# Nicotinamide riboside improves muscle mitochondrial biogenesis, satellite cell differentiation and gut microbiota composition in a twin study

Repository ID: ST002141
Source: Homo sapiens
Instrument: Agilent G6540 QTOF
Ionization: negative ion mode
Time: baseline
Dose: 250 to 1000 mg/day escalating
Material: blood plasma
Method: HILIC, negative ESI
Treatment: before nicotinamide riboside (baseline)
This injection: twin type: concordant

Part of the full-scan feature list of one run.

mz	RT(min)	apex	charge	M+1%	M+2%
571.002	1.32	1.0e3	-	-	-
302.991	1.32	9.8e2	-	-	-
572.999	1.32	9.1e2	-	-	-
779.006	1.32	7.9e2	-	-	-
576.999	1.32	7.9e2	-	-	-
913.011	1.32	7.8e2	-	-	-
695.000	1.32	7.8e2	-	-	-
366.993	1.32	7.5e2	-	-	-
672.999	1.33	1.1e3	-	-	-
547.006	1.33	1.0e3	-	-	-
506.999	1.33	9.7e2	-	-	-
430.999	1.33	9.3e2	-	-	-
474.990	1.33	7.8e2	-	-	-
236.981	1.33	7.8e2	-	-	-
420.993	1.34	1.1e3	-	-	-
546.998	1.34	9.9e2	-	-	-
584.998	1.34	9.9e2	-	-	-
378.995	1.34	9.8e2	-	-	-
480.998	1.34	9.5e2	-	-	-
1554.994	1.34	9.4e2	1	85	-
352.991	1.34	9.1e2	-	-	-
613.008	1.34	8.6e2	-	-	-
425.000	1.34	8.1e2	-	-	-
502.999	1.35	1.1e3	-	-	-
373.000	1.35	1.0e3	-	-	-
534.998	1.35	1.0e3	-	-	-
554.996	1.35	9.7e2	-	-	-
434.993	1.35	9.2e2	-	-	-
428.995	1.35	9.2e2	-	-	-
388.996	1.35	8.0e2	-	-	-
455.001	1.36	9.7e2	-	-	-
402.999	1.36	9.4e2	-	-	-
681.000	1.36	8.9e2	-	-	-
496.997	1.36	8.9e2	-	-	-
291.001	1.36	8.5e2	-	-	-
298.996	1.36	8.0e2	-	-	-
312.994	1.38	9.8e2	-	-	-
575.001	1.38	9.7e2	-	-	-
644.997	1.38	9.0e2	-	-	-
674.998	1.38	7.9e2	-	-	-
1025.629	1.38	7.8e2	-	-	-
396.992	1.39	1.0e3	-	-	-
415.000	1.39	9.6e2	-	-	-
348.994	1.39	9.2e2	-	-	-
286.995	1.39	8.9e2	-	-	-
757.011	1.39	7.9e2	-	-	-
252.991	1.39	7.6e2	-	-	-
280.984	1.40	1.1e3	-	-	-
608.995	1.40	9.1e2	1	40	-
379.000	1.40	8.5e2	-	-	-
296.997	1.40	8.3e2	-	-	-
860.999	1.40	7.6e2	-	-	-
380.999	1.41	1.0e3	-	-	-
470.993	1.41	1.0e3	-	-	-
600.995	1.41	9.7e2	-	-	-
711.004	1.41	8.4e2	-	-	-
629.000	1.41	8.3e2	-	-	-
493.001	1.41	7.8e2	-	-	-
331.000	1.41	7.8e2	-	-	-
599.004	1.41	7.6e2	-	-	-
238.995	1.41	7.5e2	-	-	-
226.995	1.42	1.1e3	-	-	-
346.994	1.42	1.0e3	-	-	-
555.003	1.42	9.7e2	-	-	-
316.993	1.42	9.3e2	-	-	-
795.008	1.42	9.1e2	-	-	-
581.003	1.42	8.9e2	-	-	-
606.997	1.42	8.2e2	-	-	-
338.995	1.43	1.1e3	-	-	-
659.002	1.43	1.0e3	-	-	-
392.992	1.43	1.0e3	-	-	-
412.992	1.43	9.0e2	-	-	-
855.001	1.43	8.0e2	-	-	-
224.997	1.43	7.7e2	-	-	-
530.995	1.43	7.5e2	-	-	-
370.995	1.44	1.2e3	-	-	-
563.001	1.44	1.1e3	-	-	-
438.998	1.44	1.1e3	-	-	-
500.998	1.44	1.1e3	-	-	-
551.001	1.44	9.6e2	-	-	-
683.004	1.44	9.5e2	-	-	-
320.996	1.44	8.7e2	-	-	-
592.998	1.44	8.3e2	-	-	-
767.011	1.44	8.0e2	-	-	-
651.011	1.44	7.8e2	-	-	-
689.004	1.45	9.8e2	-	-	-
558.994	1.45	9.5e2	-	-	-
719.005	1.45	9.3e2	-	-	-
673.010	1.45	9.1e2	-	-	-
691.000	1.45	8.6e2	-	-	-
919.007	1.45	7.5e2	-	-	-
383.000	1.46	1.1e3	-	-	-
580.286	1.46	1.1e3	-	-	-
396.996	1.46	1.0e3	-	-	-
304.996	1.46	1.0e3	-	-	-
398.997	1.46	9.2e2	-	-	-
284.996	1.46	8.2e2	-	-	-
943.027	1.46	8.0e2	-	-	-
698.996	1.46	8.0e2	-	-	-
442.992	1.46	7.7e2	-	-	-
645.010	1.46	7.7e2	-	-	-
286.991	1.46	7.5e2	-	-	-
811.008	1.46	7.5e2	-	-	-
544.993	1.47	1.0e3	-	-	-
448.998	1.47	1.0e3	-	-	-
394.990	1.47	9.5e2	-	-	-
560.999	1.47	9.3e2	-	-	-
519.001	1.47	9.2e2	-	-	-
478.996	1.47	9.0e2	-	-	-
749.005	1.47	8.9e2	1	55	78
526.997	1.47	8.9e2	-	-	-
819.001	1.47	8.3e2	-	-	-
753.005	1.47	8.2e2	-	-	-
468.998	1.47	8.1e2	-	-	-
629.006	1.47	8.0e2	-	-	-
364.996	1.47	7.8e2	-	-	-
619.012	1.47	7.4e2	-	-	-
499.002	1.48	1.1e3	-	-	-
1033.994	1.48	9.8e2	-	-	-
520.996	1.48	8.9e2	-	-	-
360.991	1.48	8.2e2	-	-	-
509.004	1.48	8.1e2	-	-	-
424.990	1.48	8.0e2	-	-	-
458.992	1.49	1.2e3	-	-	-
546.219	1.49	1.1e3	-	-	-
667.003	1.49	9.5e2	-	-	-
574.998	1.49	8.8e2	-	-	-
773.003	1.49	8.6e2	-	-	-
585.005	1.49	8.3e2	-	-	-
853.002	1.49	7.9e2	-	-	-
430.989	1.49	7.8e2	-	-	-
474.993	1.49	7.5e2	-	-	-
362.997	1.49	7.5e2	-	-	-
582.997	1.50	1.2e3	-	-	-
480.997	1.50	1.0e3	-	-	-
334.993	1.50	9.6e2	-	-	-
576.997	1.50	9.3e2	-	-	-
382.994	1.50	8.9e2	-	-	-
314.995	1.50	8.8e2	-	-	-
579.003	1.50	8.4e2	-	-	-
567.004	1.50	7.7e2	-	-	-
639.002	1.50	7.6e2	-	-	-
254.990	1.50	7.6e2	-	-	-
296.687	1.51	1.1e3	-	-	-
466.999	1.51	1.1e3	-	-	-
587.000	1.51	1.1e3	-	-	-
78.919	1.51	1.1e3	-	-	-
476.994	1.51	1.0e3	-	-	-
222.765	1.51	1.0e3	-	-	-
728.996	1.51	9.2e2	-	-	-
414.993	1.51	8.6e2	-	-	-
682.994	1.51	8.5e2	-	-	-
474.997	1.51	8.3e2	-	-	-
182.825	1.51	8.2e2	-	-	-
709.005	1.51	8.1e2	-	-	-
805.007	1.51	7.9e2	-	-	-
793.010	1.51	7.7e2	-	-	-
328.992	1.51	7.4e2	-	-	-
704.990	1.51	7.4e2	-	-	-
630.999	1.52	1.0e3	-	-	-
570.997	1.52	9.3e2	-	-	-
626.995	1.52	8.2e2	-	-	-
618.997	1.52	8.0e2	1	49	-
885.013	1.52	7.4e2	-	-	-
632.999	1.53	1.1e3	-	-	-
330.987	1.53	8.6e2	-	-	-
506.991	1.53	8.5e2	-	-	-
518.993	1.53	8.3e2	-	-	-
625.001	1.53	8.3e2	-	-	-
685.006	1.53	8.0e2	-	-	-
230.988	1.53	7.6e2	-	-	-
712.998	1.53	7.4e2	-	-	-
679.003	1.54	1.1e3	-	-	-
597.002	1.54	9.2e2	-	-	-
605.000	1.54	9.2e2	-	-	-
250.990	1.54	8.5e2	-	-	-
296.992	1.54	8.2e2	-	-	-
729.007	1.54	7.4e2	-	-	-
462.997	1.55	1.1e3	-	-	-
484.990	1.55	9.1e2	-	-	-
801.009	1.55	8.8e2	-	-	-
699.004	1.55	8.7e2	-	-	-
731.002	1.55	8.1e2	-	-	-
502.998	1.56	1.0e3	-	-	-
640.998	1.56	9.5e2	-	-	-
420.998	1.56	8.4e2	-	-	-
823.011	1.56	7.9e2	-	-	-
561.005	1.56	7.6e2	-	-	-
89.024	1.57	1.2e3	-	-	-
376.994	1.57	1.1e3	-	-	-
378.998	1.57	1.1e3	-	-	-
366.996	1.57	8.2e2	-	-	-
827.005	1.57	8.0e2	-	-	-
394.994	1.58	9.0e2	-	-	-
404.993	1.58	8.3e2	-	-	-
524.999	1.58	7.6e2	-	-	-
362.996	1.58	7.4e2	-	-	-
594.995	1.59	9.1e2	-	-	-
677.002	1.59	8.8e2	-	-	-
498.995	1.59	8.0e2	-	-	-
